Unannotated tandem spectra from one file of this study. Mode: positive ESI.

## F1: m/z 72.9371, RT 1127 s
idx;mz;int
1;42.0343;245
2;43.0414;26
3;43.9889;29
4;44.0485;42
5;44.9968;33
6;55.0552;51
7;55.9346;509
8;56.0498;82
9;56.0572;52
10;57.0586;155
11;58.3499;11
12;72.9376;999

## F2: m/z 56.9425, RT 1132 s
idx;mz;int
1;41.0269;137
2;41.0375;32
3;42.0344;176
4;55.0382;77
5;56.9424;999

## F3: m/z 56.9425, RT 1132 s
idx;mz;int
1;41.0260;59
2;42.0344;51
3;56.9425;999

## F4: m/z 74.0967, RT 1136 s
idx;mz;int
1;46.0653;982
2;46.0896;22
3;49.9872;130
4;56.0492;254
5;56.9350;325
6;74.0970;999

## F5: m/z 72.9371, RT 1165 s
idx;mz;int
1;42.0344;193
2;43.0430;20
3;44.0500;185
4;45.0337;45
5;55.0550;220
6;55.3246;11
7;55.9349;841
8;55.9581;44
9;56.0498;118
10;56.9657;251
11;57.0576;308
12;58.0604;52
13;72.9372;999

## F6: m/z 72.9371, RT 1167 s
idx;mz;int
1;42.0340;87
2;43.0174;31
3;44.0503;125
4;55.0539;121
5;55.9350;978
6;56.0510;70
7;56.9654;67
8;57.0587;340
9;57.3010;13
10;72.9376;999

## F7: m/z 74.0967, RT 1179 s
idx;mz;int
1;41.0397;75
2;42.0338;175
3;44.0497;18
4;46.0308;37
5;46.0655;999
6;53.0364;96
7;55.9347;127
8;56.9357;127
9;60.0435;124
10;74.0966;531

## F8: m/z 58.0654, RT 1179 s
idx;mz;int
1;40.0268;116
2;42.0343;999
3;43.0425;434
4;44.0490;24
5;58.0658;352

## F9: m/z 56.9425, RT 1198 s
idx;mz;int
1;41.0391;162
2;42.0327;123
3;55.0373;40
4;56.9429;999

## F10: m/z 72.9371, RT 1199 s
idx;mz;int
1;42.0346;147
2;43.0379;12
3;44.0499;89
4;44.9978;31
5;45.0333;19
6;45.0528;13
7;55.0547;39
8;55.9349;712
9;56.0508;76
10;57.0570;221
11;58.0633;15
12;72.9373;999

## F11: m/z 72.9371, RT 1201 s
idx;mz;int
1;40.0269;28
2;41.0142;23
3;42.0349;106
4;44.0502;50
5;53.0386;8
6;55.0176;20
7;55.0552;40
8;55.9347;794
9;55.9989;11
10;56.0491;79
11;56.0573;90
12;56.2204;11
13;57.0574;234
14;72.9375;999

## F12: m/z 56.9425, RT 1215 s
idx;mz;int
1;41.0267;68
2;42.0338;87
3;55.0546;74
4;56.9429;999

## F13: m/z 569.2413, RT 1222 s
idx;mz;int
1;102.0547;38
2;141.1001;36
3;340.9750;25
4;342.1296;82
5;360.1377;24
6;393.2072;824
7;394.2077;85
8;395.6925;24
9;409.1011;25
10;435.7773;25
11;487.2495;30
12;526.2699;23
13;535.3210;35
14;569.2388;999

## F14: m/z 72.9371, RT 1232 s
idx;mz;int
1;42.0346;178
2;43.0381;51
3;44.0502;88
4;44.9913;28
5;53.0389;32
6;55.0548;24
7;55.9348;675
8;56.0497;120
9;56.9662;10
10;57.0579;120
11;57.1457;13
12;69.9384;19
13;71.0688;13
14;72.9373;999

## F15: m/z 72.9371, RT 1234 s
idx;mz;int
1;42.0342;80
2;44.0498;59
3;44.9926;68
4;45.0622;7
5;55.0546;88
6;55.9349;556
7;55.9556;30
8;56.0492;124
9;57.0579;196
10;70.0652;22
11;72.9373;999

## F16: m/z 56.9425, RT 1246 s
idx;mz;int
1;41.0398;62
2;42.0337;36
3;55.0535;48
4;56.9413;999

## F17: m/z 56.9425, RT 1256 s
idx;mz;int
1;41.0388;59
2;42.0339;148
3;45.9064;23
4;56.9422;999

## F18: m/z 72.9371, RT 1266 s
idx;mz;int
1;41.0137;25
2;42.0338;72
3;43.0013;12
4;44.0503;181
5;44.9924;122
6;55.0542;98
7;55.9347;879
8;56.0498;131
9;56.1270;13
10;57.0579;242
11;72.9372;999

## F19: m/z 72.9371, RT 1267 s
idx;mz;int
1;42.0351;65
2;44.0505;93
3;44.9966;8
4;45.0340;36
5;55.0558;9
6;55.9347;716
7;56.0499;40
8;57.0575;108
9;72.9374;999

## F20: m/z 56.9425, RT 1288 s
idx;mz;int
1;42.0339;132
2;43.0180;47
3;56.9428;999

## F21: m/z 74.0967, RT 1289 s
idx;mz;int
1;44.0500;100
2;46.0286;110
3;46.0662;999
4;46.1042;11
5;46.2318;38
6;46.9738;173
7;56.9350;522
8;57.0319;174
9;57.9348;182
10;74.0969;926

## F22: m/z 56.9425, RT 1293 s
idx;mz;int
1;42.0341;108
2;56.9425;999

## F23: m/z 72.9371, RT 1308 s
idx;mz;int
1;42.0335;41
2;43.0173;12
3;44.0499;95
4;44.9920;75
5;45.0347;25
6;55.0545;69
7;55.9348;693
8;55.9906;8
9;56.0500;130
10;57.0582;102
11;70.0649;16
12;72.9372;999

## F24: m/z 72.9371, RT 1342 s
idx;mz;int
1;42.0344;35
2;44.0506;55
3;44.9916;20
4;55.0541;15
5;55.9349;722
6;56.0497;99
7;56.9658;12
8;57.0575;143
9;72.9371;999

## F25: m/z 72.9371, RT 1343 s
idx;mz;int
1;40.0263;13
2;42.0340;48
3;44.0505;25
4;44.9801;16
5;44.9905;39
6;45.0159;27
7;55.0550;23
8;55.9349;926
9;56.0493;58
10;56.0573;47
11;57.0577;136
12;58.0612;23
13;72.9375;999

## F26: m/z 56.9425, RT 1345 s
idx;mz;int
1;42.0332;126
2;56.9418;999

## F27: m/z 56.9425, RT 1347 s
idx;mz;int
1;42.0334;33
2;56.9423;999

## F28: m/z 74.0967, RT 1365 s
idx;mz;int
1;41.9595;200
2;42.0336;117
3;42.0556;41
4;46.0650;635
5;54.0340;107
6;56.0514;391
7;56.0757;11
8;56.9351;662
9;74.0968;999

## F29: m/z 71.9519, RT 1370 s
idx;mz;int
1;41.0392;133
2;42.0349;333
3;43.0428;210
4;44.0507;600
5;53.0381;70
6;55.0549;227
7;55.9340;56
8;55.9602;46
9;56.0505;459
10;57.0577;999
11;57.3445;16
12;71.9519;936

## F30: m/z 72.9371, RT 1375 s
idx;mz;int
1;42.0345;76
2;43.0178;47
3;44.0503;106
4;44.9964;10
5;45.0135;29
6;45.0351;27
7;53.0389;58
8;55.0544;82
9;55.9350;903
10;55.9561;40
11;56.0573;37
12;57.0571;55
13;72.9375;999

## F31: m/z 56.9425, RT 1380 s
idx;mz;int
1;41.0263;131
2;41.0400;146
3;42.0345;368
4;56.9425;999

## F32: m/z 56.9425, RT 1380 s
idx;mz;int
1;41.0274;150
2;42.0335;21
3;56.9423;999

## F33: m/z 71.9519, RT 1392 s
idx;mz;int
1;42.0347;539
2;43.0185;85
3;44.0503;721
4;53.0373;62
5;54.0332;43
6;55.0543;863
7;55.0790;18
8;55.9347;26
9;55.9566;23
10;56.0500;881
11;56.0803;12
12;57.0579;999
13;57.0858;17
14;71.9517;699

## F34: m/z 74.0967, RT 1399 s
idx;mz;int
1;41.0246;30
2;41.1918;11
3;41.9590;153
4;46.0652;999
5;49.9888;116
6;55.9366;26
7;56.0512;50
8;56.9371;75
9;57.0348;62
10;57.9524;155
11;58.0655;57
12;74.0969;582

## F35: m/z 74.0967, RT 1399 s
idx;mz;int
1;42.0352;49
2;42.3719;44
3;44.0481;299
4;45.0579;228
5;46.0663;999
6;46.8439;69
7;56.9340;468
8;57.2078;62
9;57.9350;194

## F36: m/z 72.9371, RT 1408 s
idx;mz;int
1;42.0338;72
2;43.0185;24
3;43.0374;36
4;44.0497;120
5;44.9800;40
6;44.9965;21
7;45.0156;22
8;53.0391;45
9;55.0559;75
10;55.9347;999
11;56.0495;45
12;57.0576;142
13;58.0612;35
14;72.9373;970

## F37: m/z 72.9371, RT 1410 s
idx;mz;int
1;42.0340;55
2;43.0187;43
3;44.0142;37
4;44.0497;50
5;45.0526;24
6;53.9395;13
7;55.0555;36
8;55.9349;882
9;56.0501;64
10;56.0599;36
11;56.2130;13
12;56.9655;26
13;57.0581;139
14;72.9374;999

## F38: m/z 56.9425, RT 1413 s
idx;mz;int
1;42.0336;70
2;56.9423;999

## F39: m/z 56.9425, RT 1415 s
idx;mz;int
1;55.0533;50
2;56.9428;999

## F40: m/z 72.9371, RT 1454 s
idx;mz;int
1;42.0334;36
2;44.0129;13
3;44.0505;138
4;44.9971;128
5;55.0552;120
6;55.9349;849
7;56.0497;99
8;56.3405;12
9;56.9664;27
10;57.0576;213
11;72.9377;999

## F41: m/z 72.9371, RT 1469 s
idx;mz;int
1;42.0353;55
2;43.9835;23
3;44.0503;72
4;55.0543;59
5;55.9348;999
6;56.0494;52
7;56.9651;18
8;57.0574;116
9;71.0694;37
10;72.9372;979

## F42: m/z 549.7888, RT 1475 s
idx;mz;int
1;86.0964;57
2;110.0714;999
3;111.0743;48
4;138.0659;70
5;159.0904;81
6;175.1180;113
7;296.1492;286
8;297.1519;53
9;324.1438;307
10;325.1465;50
11;435.1761;34
12;540.7818;42
13;541.2848;33
14;549.7880;999

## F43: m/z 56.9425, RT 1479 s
idx;mz;int
1;42.0341;259
2;56.9425;999

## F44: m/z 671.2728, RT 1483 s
idx;mz;int
1;256.1200;26
2;258.0257;42
3;312.8923;14
4;411.1235;21
5;445.0617;34
6;466.2201;16
7;495.2390;817
8;496.2369;46
9;537.1401;34
10;551.2343;33
11;591.6223;28
12;629.7275;33
13;630.7277;23
14;671.2723;999

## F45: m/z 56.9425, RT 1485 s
idx;mz;int
1;41.0385;45
2;42.0345;132
3;56.9427;999

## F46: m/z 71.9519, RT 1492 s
idx;mz;int
1;42.0346;514
2;43.0298;53
3;44.0504;333
4;44.1906;22
5;53.0393;128
6;55.0549;458
7;55.0790;10
8;55.1895;23
9;55.9348;156
10;55.9576;52
11;56.0502;163
12;57.0579;770
13;70.0635;59
14;71.9527;999

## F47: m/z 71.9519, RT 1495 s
idx;mz;int
1;42.0346;539
2;42.0582;10
3;44.0503;558
4;53.0389;26
5;53.9402;56
6;55.0172;27
7;55.0548;334
8;55.2704;20
9;55.4335;25
10;55.9363;92
11;55.9564;59
12;56.0501;403
13;57.0575;473
14;71.9518;999

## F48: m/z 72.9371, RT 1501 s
idx;mz;int
1;42.0338;57
2;44.0504;121
3;53.0373;23
4;55.9349;913
5;56.0510;65
6;57.0590;91
7;58.0598;16
8;63.0213;26
9;72.9373;999

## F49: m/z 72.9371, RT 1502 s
idx;mz;int
1;42.0346;58
2;43.0185;13
3;44.0501;47
4;44.9913;10
5;53.9395;20
6;54.0415;17
7;55.0545;109
8;55.9351;919
9;56.0502;130
10;57.0580;165
11;72.9373;999

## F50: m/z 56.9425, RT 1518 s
idx;mz;int
1;41.0264;124
2;42.0336;84
3;56.9421;999

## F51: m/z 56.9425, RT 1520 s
idx;mz;int
1;42.0352;359
2;56.9424;999

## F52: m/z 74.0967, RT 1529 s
idx;mz;int
1;40.1032;15
2;41.0384;67
3;41.9588;101
4;42.0347;95
5;44.0498;101
6;46.0654;999
7;46.0917;22
8;46.2194;12
9;55.9558;55
10;56.9350;173
11;58.0285;79
12;58.0651;35
13;59.0351;67
14;74.0958;65

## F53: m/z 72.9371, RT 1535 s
idx;mz;int
1;42.0345;68
2;43.0368;37
3;43.9834;14
4;44.9912;9
5;45.0339;28
6;45.0530;14
7;55.0548;74
8;55.9348;546
9;56.0498;42
10;56.0586;40
11;57.0578;176
12;70.0665;10
13;72.9374;999

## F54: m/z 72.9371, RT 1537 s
idx;mz;int
1;42.0341;131
2;43.0008;18
3;43.0179;12
4;44.0503;105
5;45.0353;43
6;45.0540;48
7;55.0182;24
8;55.0550;73
9;55.9347;919
10;56.0126;24
11;56.0498;50
12;57.0574;202
13;58.0595;15
14;72.9372;999

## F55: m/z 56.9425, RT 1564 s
idx;mz;int
1;42.0358;131
2;56.9420;999

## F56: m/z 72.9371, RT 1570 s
idx;mz;int
1;42.0345;80
2;43.0172;28
3;43.0413;40
4;43.0548;49
5;44.0508;39
6;45.0341;38
7;46.0652;22
8;55.0538;50
9;55.9347;938
10;56.0494;33
11;56.0574;72
12;56.9636;20
13;57.0575;101
14;72.9371;999

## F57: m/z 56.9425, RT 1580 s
idx;mz;int
1;42.0330;25
2;56.9428;999

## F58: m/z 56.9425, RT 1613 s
idx;mz;int
1;42.0342;256
2;56.9428;999

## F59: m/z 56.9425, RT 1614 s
idx;mz;int
1;42.0358;22
2;56.9422;999

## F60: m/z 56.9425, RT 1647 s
idx;mz;int
1;41.0247;24
2;41.0384;69
3;42.0333;44
4;56.9423;999

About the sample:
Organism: Homo sapiens
MS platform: 6545 Q-TOF LC/MS
Title: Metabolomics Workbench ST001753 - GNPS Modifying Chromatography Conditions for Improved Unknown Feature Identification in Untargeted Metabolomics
